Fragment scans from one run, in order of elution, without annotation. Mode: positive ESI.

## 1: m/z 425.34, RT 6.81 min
81.0705 : 70 / 95.0860 : 100 / 97.1016 : 56 / 107.0859 : 55 / 109.1016 : 64 / 121.1015 : 49 / 123.1171 : 39 / 125.0964 : 46 / 135.1171 : 45 / 137.1327 : 50

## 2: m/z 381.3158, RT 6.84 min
81.0704 : 84 / 95.0859 : 100 / 107.0859 : 68 / 109.1015 : 69 / 121.1013 : 67 / 133.1013 : 58 / 135.1170 : 56 / 147.1168 : 53 / 161.1324 : 76 / 163.1483 : 50

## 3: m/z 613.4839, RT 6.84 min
95.0859 : 71 / 97.1015 : 100 / 109.1014 : 52 / 121.1013 : 81 / 125.0961 : 49 / 139.1116 : 43 / 143.1067 : 86 / 177.1637 : 70 / 189.1635 : 43 / 203.1790 : 51

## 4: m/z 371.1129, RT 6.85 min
63.9793 : 8 / 79.0548 : 14 / 107.0495 : 83 / 124.0522 : 11 / 161.0596 : 12 / 167.0704 : 93 / 217.0497 : 100 / 279.0653 : 6 / 293.0812 : 10 / 299.0915 : 18

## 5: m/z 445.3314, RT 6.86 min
81.0703 : 46 / 85.0652 : 51 / 95.0858 : 78 / 107.0857 : 68 / 109.1014 : 67 / 121.1011 : 100 / 133.1012 : 52 / 135.1167 : 62 / 147.1168 : 51 / 149.1324 : 57

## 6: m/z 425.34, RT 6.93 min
81.0704 : 63 / 95.0859 : 100 / 107.0859 : 32 / 109.1015 : 50 / 121.1013 : 32 / 123.1170 : 36 / 133.1013 : 24 / 135.1169 : 32 / 137.1325 : 67 / 149.1325 : 22

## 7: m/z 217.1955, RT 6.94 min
81.0704 : 24 / 95.0860 : 43 / 107.0859 : 30 / 109.1016 : 43 / 121.1014 : 43 / 133.1014 : 22 / 135.1169 : 40 / 147.1169 : 42 / 161.1326 : 56 / 217.1953 : 100

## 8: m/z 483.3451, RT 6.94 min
64.0307 : 3 / 465.3346 : 100 / 466.3379 : 20 / 483.3456 : 47

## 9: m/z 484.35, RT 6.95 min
63.8928 : 5 / 425.3421 : 1 / 465.3355 : 100 / 466.3389 : 76 / 467.3424 : 9 / 484.3498 : 34

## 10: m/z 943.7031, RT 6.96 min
465.3354 : 58 / 466.3386 : 9 / 483.3460 : 100 / 484.3492 : 16

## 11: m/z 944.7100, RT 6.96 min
465.3351 : 62 / 466.3385 : 25 / 467.3405 : 2 / 483.3458 : 100 / 484.3491 : 45 / 485.3521 : 4

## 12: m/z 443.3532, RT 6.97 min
81.0705 : 48 / 85.0655 : 62 / 95.0861 : 100 / 107.0859 : 63 / 109.1016 : 66 / 121.1015 : 70 / 133.1013 : 46 / 145.1016 : 56 / 147.1168 : 46 / 159.1171 : 45

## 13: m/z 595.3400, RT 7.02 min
261.0798 : 18 / 262.0874 : 26 / 280.0990 : 22 / 294.0779 : 51 / 449.2376 : 75 / 450.2420 : 23 / 451.2537 : 26 / 465.2704 : 35 / 467.2856 : 100 / 468.2883 : 16

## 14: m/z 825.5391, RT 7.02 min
63.9657 : 7 / 63.9696 : 4 / 81.0709 : 3 / 95.0868 : 3 / 121.1026 : 3 / 383.2434 : 18 / 409.2592 : 23 / 439.2708 : 9 / 465.2847 : 11 / 825.5401 : 100

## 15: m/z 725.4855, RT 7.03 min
63.9123 : 12 / 205.1965 : 7 / 223.2073 : 6 / 287.2235 : 11 / 309.2054 : 15 / 365.2320 : 20 / 383.2428 : 100 / 384.2462 : 11 / 439.2695 : 60 / 725.4853 : 52

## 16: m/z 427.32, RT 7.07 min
81.0704 : 100 / 93.0703 : 27 / 95.0859 : 64 / 107.0858 : 50 / 109.1014 : 39 / 121.1013 : 74 / 133.1012 : 37 / 135.1168 : 38 / 161.1322 : 35 / 175.1481 : 37

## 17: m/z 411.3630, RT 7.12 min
81.0704 : 56 / 95.0859 : 100 / 107.0858 : 56 / 109.1014 : 76 / 121.1013 : 59 / 133.1012 : 42 / 135.1169 : 59 / 163.1480 : 40 / 189.1639 : 39 / 229.1951 : 39

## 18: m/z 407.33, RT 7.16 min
95.0859 : 100 / 107.0858 : 62 / 109.1015 : 69 / 121.1013 : 73 / 133.1012 : 56 / 135.1169 : 51 / 161.1325 : 56 / 187.1481 : 87 / 201.1638 : 58 / 215.1793 : 58

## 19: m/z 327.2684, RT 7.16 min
81.0704 : 84 / 93.0703 : 71 / 95.0859 : 87 / 105.0701 : 49 / 107.0858 : 68 / 109.1015 : 100 / 121.1013 : 80 / 135.1168 : 57 / 145.1012 : 50 / 309.2576 : 46

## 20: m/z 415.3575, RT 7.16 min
81.0704 : 52 / 95.0859 : 86 / 107.0859 : 48 / 109.1015 : 77 / 121.1012 : 55 / 123.1170 : 44 / 135.1168 : 38 / 177.1638 : 100 / 189.1636 : 83 / 203.1794 : 40

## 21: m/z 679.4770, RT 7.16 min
64.0499 : 13 / 81.0704 : 2 / 93.0704 : 2 / 95.0866 : 1 / 121.1015 : 2 / 133.1010 : 1 / 135.1170 : 2 / 661.4653 : 66 / 662.4719 : 12 / 679.4743 : 100

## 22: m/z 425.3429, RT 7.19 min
81.0706 : 66 / 95.0861 : 100 / 107.0860 : 67 / 109.1017 : 71 / 121.1016 : 83 / 133.1016 : 77 / 135.1171 : 69 / 147.1172 : 68 / 161.1331 : 71 / 175.1486 : 65

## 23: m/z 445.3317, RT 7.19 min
64.0025 : 62 / 81.0705 : 53 / 95.0862 : 99 / 107.0858 : 74 / 109.1017 : 100 / 121.1014 : 76 / 135.1171 : 63 / 147.1170 : 42 / 149.1332 : 42 / 195.1023 : 45

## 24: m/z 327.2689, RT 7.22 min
81.0704 : 74 / 93.0703 : 61 / 95.0859 : 81 / 105.0702 : 48 / 107.0858 : 64 / 109.1015 : 100 / 121.1014 : 69 / 135.1168 : 54 / 145.1010 : 50 / 309.2576 : 47

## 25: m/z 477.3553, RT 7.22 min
53.9603 : 5 / 69.0704 : 5 / 81.0704 : 9 / 93.0704 : 5 / 95.0858 : 12 / 105.0697 : 5 / 109.1013 : 6 / 119.0857 : 10 / 303.2188 : 6 / 477.3558 : 100

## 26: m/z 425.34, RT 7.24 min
81.0705 : 57 / 95.0861 : 100 / 107.0860 : 32 / 109.1016 : 52 / 121.1014 : 43 / 123.1171 : 37 / 135.1171 : 36 / 137.1326 : 50 / 191.1796 : 36 / 217.1953 : 29

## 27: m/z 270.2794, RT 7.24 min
57.0707 : 81 / 58.0738 : 2 / 64.0070 : 6 / 69.0705 : 2 / 71.0862 : 95 / 72.0897 : 4 / 158.1542 : 100 / 159.1577 : 5 / 270.2794 : 82

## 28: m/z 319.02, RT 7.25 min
118.0415 : 4 / 135.0440 : 2 / 155.0001 : 2 / 182.9951 : 7 / 192.9793 : 11 / 210.9900 : 100 / 211.9928 : 5 / 224.9689 : 4 / 229.0007 : 7 / 234.0060 : 13

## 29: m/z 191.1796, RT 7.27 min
69.0706 : 40 / 83.0861 : 24 / 93.0704 : 35 / 95.0861 : 81 / 107.0859 : 60 / 109.1016 : 54 / 121.1015 : 100 / 135.1170 : 85 / 149.1326 : 26 / 191.1797 : 87

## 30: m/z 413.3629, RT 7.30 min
55.0550 : 49 / 57.0342 : 32 / 57.0706 : 96 / 69.0705 : 100 / 71.0861 : 64 / 81.0704 : 44 / 83.0860 : 83 / 85.1016 : 35 / 95.0859 : 47 / 97.1016 : 64

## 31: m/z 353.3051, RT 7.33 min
57.0706 : 73 / 67.0548 : 57 / 69.0705 : 68 / 71.0862 : 55 / 81.0704 : 85 / 83.0860 : 67 / 95.0859 : 100 / 97.1015 : 46 / 121.1013 : 49 / 135.1169 : 45

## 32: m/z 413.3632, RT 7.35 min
55.0549 : 49 / 57.0343 : 35 / 57.0706 : 100 / 69.0705 : 98 / 71.0861 : 60 / 81.0704 : 45 / 83.0860 : 92 / 85.1017 : 40 / 95.0859 : 48 / 97.1016 : 66

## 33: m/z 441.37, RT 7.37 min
81.0705 : 62 / 95.0861 : 100 / 107.0860 : 64 / 109.1016 : 87 / 121.1016 : 85 / 133.1014 : 48 / 135.1171 : 54 / 147.1172 : 41 / 149.1328 : 39 / 177.1641 : 59

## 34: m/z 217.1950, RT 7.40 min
81.0704 : 28 / 95.0859 : 53 / 107.0858 : 34 / 109.1014 : 46 / 121.1013 : 53 / 133.1012 : 23 / 135.1168 : 41 / 147.1168 : 42 / 161.1324 : 55 / 217.1950 : 100

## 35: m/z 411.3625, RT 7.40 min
81.0704 : 43 / 95.0859 : 84 / 107.0858 : 49 / 109.1014 : 67 / 121.1013 : 63 / 135.1168 : 47 / 149.1324 : 47 / 163.1480 : 36 / 177.1637 : 100 / 189.1636 : 34

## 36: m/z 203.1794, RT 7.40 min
95.0859 : 46 / 105.0702 : 18 / 107.0858 : 28 / 109.1014 : 28 / 119.0857 : 23 / 121.1013 : 30 / 133.1012 : 34 / 147.1168 : 57 / 161.1326 : 21 / 203.1794 : 100

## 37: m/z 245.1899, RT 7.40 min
95.0859 : 33 / 107.0858 : 25 / 109.1014 : 26 / 121.1013 : 31 / 133.1013 : 30 / 145.1012 : 22 / 171.1167 : 37 / 185.1325 : 32 / 227.1793 : 100 / 245.1899 : 55

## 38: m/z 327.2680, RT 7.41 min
81.0704 : 24 / 93.0702 : 31 / 95.0859 : 74 / 107.0858 : 43 / 109.1014 : 54 / 121.1013 : 100 / 135.1167 : 23 / 145.1011 : 23 / 161.1324 : 23 / 201.1637 : 30

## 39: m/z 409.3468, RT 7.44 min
81.0704 : 54 / 95.0859 : 100 / 107.0858 : 53 / 109.1014 : 76 / 119.0856 : 42 / 121.1013 : 64 / 133.1012 : 57 / 135.1168 : 45 / 147.1168 : 51 / 189.1637 : 87

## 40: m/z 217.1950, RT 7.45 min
81.0704 : 30 / 95.0860 : 53 / 107.0859 : 37 / 109.1015 : 52 / 121.1014 : 52 / 123.1170 : 23 / 135.1169 : 45 / 147.1169 : 43 / 161.1325 : 62 / 217.1951 : 100

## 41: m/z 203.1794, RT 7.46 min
81.0702 : 17 / 95.0857 : 44 / 107.0856 : 27 / 109.1012 : 31 / 119.0854 : 20 / 121.1010 : 27 / 133.1009 : 37 / 147.1165 : 59 / 161.1320 : 22 / 203.1790 : 100

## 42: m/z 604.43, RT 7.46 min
95.0855 : 1 / 109.1012 : 1 / 121.1014 : 1 / 177.0539 : 1 / 309.2031 : 1 / 317.2084 : 1 / 335.2137 : 1 / 392.0704 : 1 / 604.4260 : 100

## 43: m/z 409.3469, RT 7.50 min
81.0703 : 66 / 95.0859 : 100 / 107.0858 : 56 / 109.1014 : 83 / 121.1012 : 64 / 123.1169 : 39 / 133.1012 : 43 / 135.1169 : 48 / 147.1166 : 51 / 189.1636 : 52

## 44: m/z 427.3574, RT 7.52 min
81.0704 : 61 / 95.0859 : 100 / 107.0858 : 68 / 109.1014 : 66 / 121.1013 : 87 / 133.1011 : 35 / 135.1169 : 74 / 147.1168 : 39 / 175.1481 : 50 / 177.1637 : 70

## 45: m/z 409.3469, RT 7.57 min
63.9357 : 49 / 81.0704 : 47 / 95.0860 : 100 / 107.0859 : 65 / 109.1016 : 78 / 121.1014 : 68 / 135.1170 : 59 / 147.1170 : 55 / 175.1484 : 53 / 189.1639 : 62

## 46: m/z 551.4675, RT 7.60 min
67.0548 : 67 / 69.0705 : 39 / 81.0703 : 97 / 83.0859 : 47 / 93.0701 : 40 / 95.0858 : 100 / 107.0858 : 39 / 109.1014 : 45 / 121.1013 : 55 / 135.1167 : 39

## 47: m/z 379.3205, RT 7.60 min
67.0548 : 65 / 69.0705 : 78 / 81.0703 : 100 / 83.0860 : 66 / 93.0702 : 76 / 95.0858 : 96 / 97.1015 : 59 / 109.1013 : 54 / 121.1012 : 89 / 135.1168 : 57

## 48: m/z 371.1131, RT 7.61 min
131.0494 : 14 / 132.0572 : 23 / 160.0519 : 24 / 161.0597 : 10 / 167.0704 : 19 / 179.0702 : 11 / 180.0781 : 30 / 187.0391 : 31 / 191.0702 : 21 / 192.0782 : 100

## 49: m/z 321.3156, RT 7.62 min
55.0549 : 42 / 57.0706 : 46 / 67.0548 : 35 / 69.0704 : 100 / 81.0703 : 71 / 83.0860 : 79 / 95.0859 : 79 / 97.1015 : 71 / 109.1014 : 50 / 121.1013 : 35

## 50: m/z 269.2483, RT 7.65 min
55.0550 : 37 / 57.0706 : 94 / 69.0705 : 100 / 71.0862 : 69 / 81.0704 : 56 / 83.0861 : 84 / 95.0860 : 52 / 97.1016 : 73 / 121.1014 : 43 / 135.1170 : 39

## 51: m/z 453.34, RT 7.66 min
69.0345 : 97 / 81.0709 : 70 / 95.0865 : 60 / 121.1019 : 96 / 158.9961 : 93 / 173.0119 : 97 / 181.0531 : 72 / 189.0068 : 100 / 195.0689 : 76 / 392.2349 : 62

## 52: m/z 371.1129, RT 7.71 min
131.0493 : 12 / 132.0573 : 17 / 160.0519 : 22 / 167.0702 : 19 / 177.0544 : 12 / 180.0781 : 14 / 187.0389 : 27 / 191.0703 : 20 / 192.0780 : 100 / 217.0493 : 13

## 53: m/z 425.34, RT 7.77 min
81.0706 : 57 / 95.0861 : 100 / 107.0861 : 59 / 109.1017 : 87 / 121.1016 : 77 / 123.1172 : 67 / 135.1171 : 73 / 149.1328 : 54 / 161.1329 : 47 / 175.1485 : 49

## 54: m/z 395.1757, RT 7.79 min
57.0707 : 4 / 81.0705 : 3 / 95.0860 : 4 / 98.0969 : 100 / 173.0112 : 4 / 174.9901 : 4 / 182.1541 : 15 / 189.0060 : 4 / 311.1175 : 49 / 312.1204 : 4

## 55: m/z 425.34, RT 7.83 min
81.0706 : 63 / 95.0862 : 100 / 107.0861 : 57 / 109.1017 : 97 / 121.1016 : 76 / 123.1172 : 61 / 133.1016 : 46 / 135.1171 : 61 / 137.1328 : 45 / 149.1328 : 53

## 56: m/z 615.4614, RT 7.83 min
81.0706 : 1 / 89.0605 : 1 / 95.0863 : 1 / 107.0862 : 1 / 121.1020 : 1 / 125.0964 : 2 / 133.1017 : 1 / 317.2082 : 1 / 335.2205 : 2 / 615.4609 : 100

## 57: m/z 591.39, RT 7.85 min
81.0705 : 6 / 93.0705 : 2 / 95.0862 : 4 / 97.1016 : 3 / 165.0889 : 45 / 307.1885 : 100 / 308.1922 : 10 / 411.3627 : 9 / 449.2884 : 26 / 450.2916 : 4

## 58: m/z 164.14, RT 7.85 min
71.9299 : 1 / 72.9377 : 22 / 90.9481 : 6 / 99.9483 : 2 / 107.0856 : 2 / 113.9639 : 76 / 115.9431 : 2 / 131.9742 : 16 / 135.1042 : 1 / 164.1433 : 100

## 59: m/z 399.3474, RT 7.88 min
57.0706 : 54 / 69.0707 : 38 / 71.0862 : 45 / 81.0703 : 79 / 83.0861 : 37 / 95.0859 : 100 / 109.1015 : 64 / 121.1017 : 37 / 135.1166 : 41 / 296.2944 : 52

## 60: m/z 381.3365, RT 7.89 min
57.0706 : 71 / 67.0549 : 57 / 69.0705 : 68 / 71.0861 : 51 / 81.0704 : 94 / 83.0860 : 62 / 95.0859 : 100 / 97.1016 : 47 / 109.1014 : 48 / 121.1013 : 45

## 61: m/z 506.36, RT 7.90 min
95.0858 : 2 / 97.1015 : 1 / 117.0337 : 3 / 121.1012 : 1 / 145.0284 : 41 / 146.0317 : 6 / 149.0598 : 2 / 177.0546 : 100 / 178.0580 : 17

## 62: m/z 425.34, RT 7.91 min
81.0703 : 56 / 95.0859 : 100 / 107.0858 : 47 / 109.1014 : 68 / 121.1013 : 44 / 123.1169 : 40 / 133.1012 : 31 / 135.1167 : 49 / 137.1324 : 49 / 161.1326 : 33

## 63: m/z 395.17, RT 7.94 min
57.0705 : 3 / 81.0703 : 3 / 95.0858 : 4 / 98.0967 : 100 / 99.0999 : 3 / 109.1013 : 3 / 182.1537 : 16 / 294.0894 : 3 / 311.1168 : 53 / 312.1200 : 4

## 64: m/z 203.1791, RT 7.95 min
81.0703 : 19 / 95.0858 : 51 / 107.0857 : 31 / 109.1013 : 34 / 119.0856 : 27 / 121.1012 : 18 / 133.1011 : 29 / 147.1166 : 50 / 161.1322 : 21 / 203.1792 : 100

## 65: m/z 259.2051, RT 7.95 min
95.0857 : 41 / 107.0857 : 38 / 109.1012 : 34 / 121.1011 : 41 / 133.1010 : 36 / 171.1165 : 34 / 173.1322 : 71 / 189.1271 : 70 / 241.1946 : 61 / 259.2055 : 100

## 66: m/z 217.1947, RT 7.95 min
95.0858 : 56 / 107.0857 : 37 / 109.1013 : 61 / 119.0855 : 37 / 121.1012 : 44 / 123.1167 : 28 / 133.1011 : 41 / 147.1166 : 44 / 161.1322 : 67 / 217.1948 : 100

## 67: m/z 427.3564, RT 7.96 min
81.0703 : 51 / 85.0652 : 36 / 95.0858 : 100 / 107.0857 : 49 / 109.1013 : 75 / 121.1012 : 68 / 133.1011 : 33 / 135.1167 : 42 / 149.1323 : 34 / 177.1635 : 53

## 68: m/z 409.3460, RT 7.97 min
81.0703 : 36 / 85.0652 : 44 / 95.0858 : 100 / 107.0857 : 51 / 109.1013 : 62 / 121.1012 : 55 / 133.1010 : 38 / 161.1322 : 33 / 189.1636 : 51 / 203.1791 : 34

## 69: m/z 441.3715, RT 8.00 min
55.0548 : 46 / 57.0705 : 96 / 69.0704 : 100 / 71.0860 : 56 / 81.0702 : 73 / 83.0858 : 83 / 95.0857 : 84 / 97.1014 : 71 / 109.1012 : 67 / 121.1011 : 60

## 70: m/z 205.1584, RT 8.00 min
105.0700 : 32 / 107.0856 : 11 / 109.1012 : 10 / 113.9637 : 16 / 119.0855 : 9 / 121.1011 : 14 / 133.1010 : 100 / 134.1040 : 9 / 145.1009 : 15 / 187.1478 : 10

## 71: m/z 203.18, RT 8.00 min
81.0702 : 27 / 95.0857 : 59 / 105.0699 : 17 / 107.0856 : 44 / 109.1012 : 39 / 119.0854 : 18 / 133.1009 : 27 / 147.1164 : 58 / 161.1322 : 20 / 203.1789 : 100

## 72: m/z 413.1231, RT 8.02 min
131.0490 : 11 / 132.0569 : 19 / 160.0516 : 18 / 161.0593 : 10 / 167.0701 : 14 / 177.0544 : 11 / 180.0780 : 13 / 191.0699 : 15 / 192.0778 : 100 / 199.0387 : 43

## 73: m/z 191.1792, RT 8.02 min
69.0705 : 38 / 81.0704 : 25 / 93.0703 : 39 / 95.0859 : 87 / 107.0858 : 70 / 109.1014 : 58 / 121.1013 : 99 / 135.1168 : 100 / 149.1324 : 30 / 191.1793 : 84

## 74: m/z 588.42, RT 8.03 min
95.0866 : 51 / 107.0865 : 29 / 109.1022 : 48 / 121.1022 : 40 / 123.1178 : 28 / 135.1179 : 25 / 145.0294 : 29 / 163.0400 : 100 / 177.0558 : 94 / 189.1651 : 38

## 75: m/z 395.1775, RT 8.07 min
57.0710 : 4 / 69.0709 : 3 / 81.0709 : 5 / 95.0864 : 6 / 98.0973 : 100 / 99.1006 : 3 / 109.1021 : 4 / 182.1549 : 16 / 311.1188 : 49 / 312.1213 : 4

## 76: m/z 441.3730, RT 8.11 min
69.0704 : 39 / 81.0703 : 57 / 95.0858 : 100 / 107.0857 : 49 / 109.1014 : 83 / 121.1012 : 72 / 123.1169 : 39 / 135.1167 : 45 / 149.1324 : 32 / 177.1639 : 34

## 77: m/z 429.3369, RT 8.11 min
81.0703 : 48 / 95.0858 : 97 / 107.0858 : 52 / 109.1014 : 77 / 121.1012 : 100 / 123.1169 : 53 / 135.1168 : 91 / 153.1272 : 83 / 165.0908 : 89 / 181.1223 : 58

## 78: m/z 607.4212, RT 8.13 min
117.0336 : 3 / 145.0284 : 36 / 146.0317 : 5 / 149.0601 : 1 / 177.0546 : 100 / 178.0579 : 19

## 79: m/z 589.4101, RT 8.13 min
57.0705 : 1 / 69.0704 : 2 / 83.0859 : 2 / 95.0858 : 1 / 117.0336 : 2 / 145.0283 : 28 / 146.0316 : 3 / 177.0545 : 100 / 178.0578 : 15 / 195.0652 : 1

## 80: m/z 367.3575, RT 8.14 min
57.0706 : 100 / 69.0705 : 72 / 71.0862 : 74 / 81.0704 : 56 / 83.0860 : 63 / 85.1017 : 46 / 95.0859 : 57 / 97.1016 : 52 / 121.1014 : 40 / 135.1170 : 40

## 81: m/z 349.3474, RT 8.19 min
55.0550 : 37 / 57.0707 : 50 / 67.0549 : 36 / 69.0706 : 100 / 81.0705 : 67 / 83.0861 : 86 / 95.0860 : 76 / 97.1017 : 77 / 109.1016 : 51 / 121.1015 : 32

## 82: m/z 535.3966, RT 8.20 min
69.0706 : 4 / 93.0704 : 3 / 95.0859 : 5 / 107.0857 : 4 / 109.1010 : 5 / 135.1170 : 4 / 325.2101 : 4 / 377.9977 : 3 / 460.3888 : 3 / 535.3965 : 100

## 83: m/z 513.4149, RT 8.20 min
55.0548 : 15 / 57.0704 : 6 / 69.0704 : 18 / 83.0858 : 100 / 95.0857 : 6 / 111.0805 : 46 / 129.0909 : 8 / 139.0752 : 13 / 157.0856 : 19 / 175.0962 : 12

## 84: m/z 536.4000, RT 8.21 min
81.0702 : 11 / 93.0703 : 12 / 95.0859 : 13 / 107.0862 : 9 / 109.1016 : 10 / 119.0858 : 8 / 121.1009 : 10 / 133.1011 : 8 / 159.1158 : 8 / 536.4005 : 100

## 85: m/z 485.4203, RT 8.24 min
55.0550 : 25 / 57.0706 : 22 / 69.0705 : 31 / 71.0862 : 19 / 81.0704 : 20 / 83.0860 : 100 / 95.0860 : 19 / 97.1015 : 18 / 111.0807 : 47 / 129.0912 : 28

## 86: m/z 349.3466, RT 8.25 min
55.0549 : 34 / 57.0706 : 43 / 67.0548 : 35 / 69.0705 : 100 / 81.0704 : 63 / 83.0860 : 80 / 95.0859 : 72 / 97.1015 : 72 / 109.1014 : 46 / 121.1012 : 29

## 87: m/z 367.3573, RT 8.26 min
57.0705 : 100 / 64.0574 : 40 / 69.0704 : 78 / 71.0860 : 89 / 81.0703 : 49 / 83.0860 : 73 / 85.1015 : 48 / 95.0857 : 52 / 97.1014 : 60 / 121.1011 : 39

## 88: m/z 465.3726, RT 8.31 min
81.0703 : 54 / 95.0858 : 100 / 107.0857 : 77 / 109.1013 : 68 / 121.1012 : 90 / 133.1011 : 41 / 135.1168 : 40 / 147.1167 : 33 / 177.1637 : 48 / 189.1635 : 38

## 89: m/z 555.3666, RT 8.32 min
81.0708 : 27 / 88.0023 : 20 / 89.0603 : 46 / 107.0859 : 20 / 352.0786 : 23 / 406.4437 : 22 / 555.3646 : 100

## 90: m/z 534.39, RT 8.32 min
89.0390 : 1 / 117.0338 : 3 / 145.0285 : 41 / 146.0318 : 6 / 149.0599 : 2 / 177.0547 : 100 / 178.0580 : 16

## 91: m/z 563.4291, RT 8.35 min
60.0700 : 2 / 62.0794 : 2 / 81.0703 : 4 / 544.7175 : 3 / 563.4301 : 100

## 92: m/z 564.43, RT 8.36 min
80.9427 : 4 / 81.0703 : 10 / 95.0858 : 6 / 109.1014 : 5 / 121.1009 : 8 / 130.0464 : 5 / 311.2937 : 5 / 501.0120 : 7 / 529.2057 : 5 / 564.4318 : 100

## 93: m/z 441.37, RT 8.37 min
81.0704 : 70 / 95.0859 : 100 / 107.0857 : 66 / 109.1014 : 100 / 121.1012 : 93 / 123.1169 : 51 / 133.1012 : 44 / 135.1168 : 63 / 149.1325 : 51 / 203.1797 : 41

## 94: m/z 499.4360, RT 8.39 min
55.0549 : 46 / 57.0705 : 45 / 69.0704 : 39 / 71.0861 : 32 / 81.0703 : 56 / 83.0860 : 66 / 95.0858 : 46 / 97.1015 : 100 / 107.0858 : 32 / 125.0961 : 79

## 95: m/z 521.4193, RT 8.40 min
57.0707 : 3 / 81.0705 : 9 / 89.0602 : 5 / 95.0859 : 12 / 109.1016 : 3 / 119.0861 : 3 / 123.0808 : 10 / 141.0912 : 5 / 311.2947 : 100 / 521.4191 : 25

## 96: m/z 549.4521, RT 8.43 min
67.0548 : 63 / 69.0705 : 50 / 81.0704 : 100 / 83.0860 : 59 / 93.0703 : 45 / 95.0859 : 100 / 107.0858 : 42 / 109.1014 : 56 / 121.1013 : 78 / 135.1168 : 61

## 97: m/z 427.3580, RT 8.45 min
81.0703 : 55 / 95.0859 : 100 / 107.0858 : 71 / 109.1014 : 92 / 121.1012 : 91 / 123.1168 : 55 / 135.1168 : 72 / 147.1167 : 48 / 149.1324 : 53 / 191.1793 : 49

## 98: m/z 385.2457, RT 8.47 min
57.0704 : 4 / 71.0861 : 4 / 77.0173 : 2 / 102.0123 : 42 / 118.9733 : 7 / 160.9949 : 76 / 231.0980 : 2 / 273.1200 : 100 / 274.1228 : 6 / 385.2448 : 33

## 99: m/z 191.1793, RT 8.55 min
69.0704 : 31 / 81.0703 : 24 / 93.0702 : 32 / 95.0858 : 67 / 107.0857 : 65 / 109.1013 : 52 / 121.1012 : 85 / 135.1167 : 100 / 149.1323 : 21 / 191.1791 : 75

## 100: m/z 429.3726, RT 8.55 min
57.0705 : 35 / 69.0704 : 34 / 71.0860 : 28 / 81.0703 : 22 / 83.0859 : 50 / 95.0857 : 29 / 97.0650 : 71 / 163.1116 : 18 / 165.0908 : 100 / 177.1271 : 37

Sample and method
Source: Euphorbiaceae
Instrument: Q-Exactive Plus
Preparation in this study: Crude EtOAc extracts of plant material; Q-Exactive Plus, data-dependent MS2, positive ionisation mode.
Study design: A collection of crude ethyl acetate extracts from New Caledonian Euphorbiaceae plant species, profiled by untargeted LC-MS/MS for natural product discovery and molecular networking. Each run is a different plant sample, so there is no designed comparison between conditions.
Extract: ethyl acetate
Method: Q-Exactive Plus, ddMS2, positive mode
Setting: New Caledonia
Material: plant crude extract
Dataset: New Caledonian Euphorbiaceae part1
Tags: euphorbiaceae, new-caledonia
